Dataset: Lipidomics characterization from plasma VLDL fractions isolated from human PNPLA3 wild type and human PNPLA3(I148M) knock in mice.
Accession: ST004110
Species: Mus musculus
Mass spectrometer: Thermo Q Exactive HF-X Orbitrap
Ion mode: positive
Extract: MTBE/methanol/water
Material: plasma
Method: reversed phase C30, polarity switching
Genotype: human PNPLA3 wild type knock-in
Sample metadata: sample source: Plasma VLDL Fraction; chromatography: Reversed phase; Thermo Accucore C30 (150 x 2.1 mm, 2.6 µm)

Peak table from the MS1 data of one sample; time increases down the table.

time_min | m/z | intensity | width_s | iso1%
2.00 | 280.263 | 3.1e5 | 11 | 17
2.00 | 437.374 | 2.4e5 | 10 | -
2.00 | 342.167 | 2.2e5 | 10 | -
2.00 | 320.256 | 2.0e5 | 12 | -
2.00 | 383.204 | 1.5e5 | 10 | -
2.02 | 324.217 | 5.2e5 | 9 | 21
2.02 | 296.258 | 3.5e5 | 13 | -
2.02 | 209.081 | 2.1e5 | 10 | -
2.02 | 265.143 | 2.0e5 | 9 | -
2.02 | 205.086 | 2.0e5 | 10 | -
2.02 | 318.240 | 1.8e5 | 12 | -
2.05 | 301.159 | 1.9e5 | 11 | -
2.05 | 228.269 | 1.2e5 | 22 | -
2.06 | 475.447 | 2.5e5 | 10 | 31
2.06 | 620.437 | 1.4e5 | 12 | 44
2.08 | 576.411 | 1.9e5 | 12 | 34
2.09 | 577.385 | 1.2e5 | 19 | -
2.11 | 532.385 | 1.9e5 | 12 | 39
2.11 | 273.185 | 1.4e5 | 12 | -
2.12 | 488.358 | 2.1e5 | 10 | 26
2.12 | 242.284 | 1.8e5 | 12 | -
2.13 | 318.161 | 3.5e5 | 10 | 22
2.15 | 444.332 | 1.5e5 | 12 | 40
2.18 | 258.279 | 1.4e5 | 21 | -
2.18 | 400.306 | 1.2e5 | 11 | -
2.21 | 501.462 | 1.9e5 | 14 | 33
2.21 | 308.279 | 1.5e5 | 27 | -
2.22 | 302.248 | 1.2e5 | 11 | -
2.24 | 407.201 | 2.2e5 | 11 | 28
2.25 | 247.227 | 1.3e5 | 12 | -
2.28 | 269.209 | 2.1e5 | 12 | -
2.30 | 343.368 | 1.5e5 | 12 | -
2.31 | 403.233 | 4.1e5 | 11 | 25
2.33 | 425.214 | 4.5e5 | 11 | 22
2.43 | 374.211 | 1.2e5 | 10 | -
2.45 | 241.122 | 1.6e5 | 17 | -
2.45 | 544.340 | 1.5e5 | 11 | -
2.46 | 329.210 | 2.2e5 | 10 | -
2.46 | 369.384 | 1.7e5 | 16 | -
2.48 | 298.274 | 1.6e5 | 23 | -
2.48 | 440.258 | 1.5e5 | 14 | -
2.51 | 445.436 | 3.1e5 | 11 | 31
2.51 | 280.264 | 1.5e5 | 15 | -
2.52 | 520.340 | 3.3e5 | 11 | 32
2.52 | 317.154 | 2.1e5 | 16 | -
2.57 | 311.219 | 2.0e5 | 11 | -
2.57 | 482.324 | 1.4e5 | 9 | -
2.58 | 289.237 | 2.0e5 | 10 | -
2.60 | 306.263 | 2.1e5 | 10 | -
2.61 | 502.374 | 1.2e5 | 13 | -
2.69 | 458.347 | 1.1e5 | 12 | -
2.70 | 315.229 | 5.0e5 | 11 | 22
2.70 | 310.274 | 1.9e5 | 10 | -
2.70 | 316.263 | 1.3e5 | 9 | -
2.71 | 478.347 | 1.2e5 | 24 | -
2.73 | 275.237 | 3.2e5 | 10 | 18
2.73 | 338.305 | 1.7e5 | 10 | -
2.73 | 266.284 | 1.5e5 | 12 | -
2.79 | 228.232 | 4.8e5 | 9 | 15
2.85 | 284.331 | 1.9e5 | 11 | 27
2.94 | 503.478 | 2.3e5 | 10 | 30
2.94 | 297.225 | 1.4e5 | 40 | -
2.94 | 406.225 | 1.2e5 | 10 | -
2.97 | 286.310 | 3.2e5 | 8 | 20
2.98 | 405.221 | 3.3e5 | 11 | -
3.04 | 619.444 | 2.4e5 | 18 | 40
3.12 | 311.255 | 2.1e5 | 44 | -
3.15 | 242.284 | 1.6e5 | 8 | -
3.20 | 312.326 | 3.0e5 | 9 | 24
3.25 | 469.393 | 2.2e5 | 38 | -
3.32 | 470.317 | 1.2e5 | 10 | -
3.34 | 299.240 | 1.2e5 | 37 | -
3.35 | 652.418 | 1.2e5 | 10 | -
3.37 | 469.313 | 3.7e5 | 12 | -
3.38 | 268.300 | 4.0e5 | 8 | 26
3.38 | 522.356 | 2.4e5 | 9 | 28
3.40 | 242.248 | 1.3e5 | 9 | -
3.47 | 297.240 | 2.6e5 | 11 | -
3.53 | 405.222 | 1.2e5 | 13 | -
3.55 | 355.934 | 3.2e5 | 291 | -
3.55 | 544.421 | 2.2e5 | 7 | 32
3.56 | 420.332 | 3.8e5 | 14 | 19
3.56 | 425.287 | 3.5e5 | 13 | 28
3.58 | 415.426 | 5.2e5 | 12 | 30
3.59 | 500.395 | 3.3e5 | 9 | 33
3.65 | 456.368 | 4.5e5 | 9 | 30
3.65 | 352.284 | 1.8e5 | 10 | -
3.67 | 637.305 | 2.8e5 | 11 | 31
3.70 | 226.012 | 4.9e5 | 4 | -
3.70 | 256.087 | 3.7e5 | 4 | -
3.70 | 201.008 | 3.6e5 | 5 | -
3.70 | 224.012 | 3.5e5 | 4 | -
3.70 | 412.342 | 3.4e5 | 7 | 23
3.70 | 228.007 | 2.3e5 | 4 | -
3.70 | 243.019 | 2.0e5 | 5 | -
3.88 | 448.337 | 1.2e5 | 71 | -
3.94 | 402.394 | 4.5e5 | 11 | 30
4.24 | 407.256 | 1.7e5 | 10 | -
4.24 | 299.258 | 1.4e5 | 15 | -
4.25 | 312.362 | 4.5e5 | 11 | 25
4.25 | 447.248 | 1.4e5 | 12 | -
4.25 | 425.267 | 1.4e5 | 11 | -
4.27 | 285.298 | 4.6e5 | 180 | -
4.30 | 256.263 | 1.6e5 | 11 | -
4.33 | 371.101 | 1.6e5 | 20 | -
4.36 | 418.389 | 2.7e5 | 9 | 25
4.37 | 554.176 | 2.3e5 | 20 | 51
4.47 | 314.341 | 3.2e5 | 8 | 21
4.49 | 524.371 | 1.3e5 | 12 | -
4.50 | 382.310 | 3.9e5 | 9 | 36
4.62 | 385.379 | 5.2e5 | 11 | 25
4.67 | 672.526 | 4.7e5 | 202 | -
4.67 | 256.087 | 1.5e5 | 5 | -
4.67 | 201.008 | 1.2e5 | 10 | -
4.76 | 650.439 | 2.0e5 | 21 | 42
4.77 | 270.315 | 1.3e5 | 6 | -
4.80 | 327.271 | 1.2e5 | 61 | -
4.89 | 541.451 | 2.9e5 | 99 | -
5.04 | 325.271 | 3.5e5 | 9 | 21
5.14 | 391.342 | 1.3e5 | 13 | -
5.20 | 383.444 | 1.8e5 | 77 | -
5.29 | 256.087 | 1.5e5 | 4 | -
5.59 | 254.212 | 1.3e5 | 11 | -
5.59 | 310.310 | 1.2e5 | 12 | -
5.62 | 208.170 | 1.5e5 | 20 | -
5.63 | 431.384 | 3.8e5 | 16 | 27
5.63 | 209.154 | 3.0e5 | 21 | -
5.65 | 430.364 | 3.0e5 | 16 | 24
5.83 | 717.614 | 1.3e5 | 124 | 46
6.06 | 367.282 | 3.5e5 | 8 | 22
6.14 | 339.287 | 4.5e5 | 8 | 19
6.14 | 628.195 | 2.9e5 | 16 | 59
6.52 | 689.524 | 1.6e5 | 55 | -
6.54 | 368.425 | 2.2e5 | 25 | -
6.54 | 277.069 | 1.5e5 | 27 | -
6.55 | 223.070 | 3.7e5 | 6 | -
6.55 | 474.390 | 3.6e5 | 131 | -
6.55 | 225.065 | 1.4e5 | 6 | -
6.58 | 443.183 | 1.5e5 | 340 | -
6.60 | 406.329 | 4.7e5 | 114 | -
6.60 | 585.477 | 2.8e5 | 193 | -
6.60 | 601.472 | 2.4e5 | 260 | -
6.60 | 298.310 | 1.2e5 | 44 | -
6.61 | 746.563 | 4.1e5 | 234 | -
6.61 | 448.338 | 1.2e5 | 43 | -
6.61 | 309.203 | 1.2e5 | 103 | -
6.61 | 398.363 | 1.2e5 | 45 | -
6.64 | 364.305 | 1.3e5 | 319 | -
6.66 | 302.305 | 2.2e5 | 312 | -
6.67 | 644.495 | 5.1e5 | 282 | -
6.67 | 776.573 | 2.0e5 | 50 | -
6.67 | 339.139 | 1.6e5 | 20 | -
6.67 | 378.358 | 1.1e5 | 122 | -
6.69 | 716.552 | 3.4e5 | 199 | -
6.73 | 319.284 | 2.0e5 | 65 | -
6.73 | 452.358 | 1.5e5 | 363 | -
6.74 | 688.521 | 4.1e5 | 263 | -
6.74 | 336.326 | 2.3e5 | 185 | -
6.74 | 820.599 | 1.3e5 | 42 | -
6.74 | 678.471 | 1.1e5 | 13 | -
6.74 | 211.169 | 1.1e5 | 136 | -
6.79 | 478.410 | 1.4e5 | 107 | -
6.80 | 629.503 | 2.3e5 | 199 | -
6.80 | 761.582 | 1.3e5 | 59 | -
6.80 | 475.393 | 1.3e5 | 30 | -
6.80 | 572.464 | 1.2e5 | 55 | -
6.82 | 384.347 | 3.2e5 | 120 | -
6.82 | 479.348 | 2.9e5 | 10 | 43
6.82 | 790.589 | 2.7e5 | 241 | -
6.83 | 436.342 | 3.7e5 | 11 | 30
6.83 | 429.240 | 2.3e5 | 10 | -
6.83 | 645.498 | 2.0e5 | 49 | -
6.83 | 435.322 | 1.5e5 | 13 | -
6.83 | 496.385 | 1.4e5 | 111 | -
6.83 | 450.358 | 1.2e5 | 7 | -
6.85 | 454.292 | 5.1e5 | 11 | 34
6.85 | 803.544 | 2.3e5 | 6 | -
6.85 | 279.158 | 1.7e5 | 74 | -
6.85 | 209.081 | 1.1e5 | 11 | -
6.88 | 834.615 | 1.7e5 | 68 | -
6.89 | 339.373 | 1.5e5 | 106 | -
6.89 | 455.377 | 1.2e5 | 95 | -
6.91 | 703.540 | 2.9e5 | 59 | -
6.91 | 354.337 | 2.6e5 | 99 | -
6.91 | 717.613 | 2.0e5 | 57 | -
6.91 | 791.592 | 1.5e5 | 51 | -
6.91 | 328.284 | 1.3e5 | 181 | -
6.92 | 310.310 | 1.8e5 | 16 | -
6.92 | 717.556 | 1.5e5 | 96 | -
6.92 | 733.550 | 1.1e5 | 68 | -
6.94 | 420.368 | 1.8e5 | 118 | -
6.95 | 371.315 | 3.7e5 | 7 | -
6.95 | 388.342 | 2.1e5 | 7 | -
6.96 | 557.445 | 2.4e5 | 69 | -
6.96 | 528.438 | 1.2e5 | 52 | -
6.98 | 356.909 | 1.3e5 | 12 | -
6.99 | 760.578 | 2.3e5 | 94 | -
7.01 | 351.330 | 2.1e5 | 86 | -
7.01 | 392.337 | 1.1e5 | 76 | -
7.04 | 505.509 | 1.3e5 | 30 | -
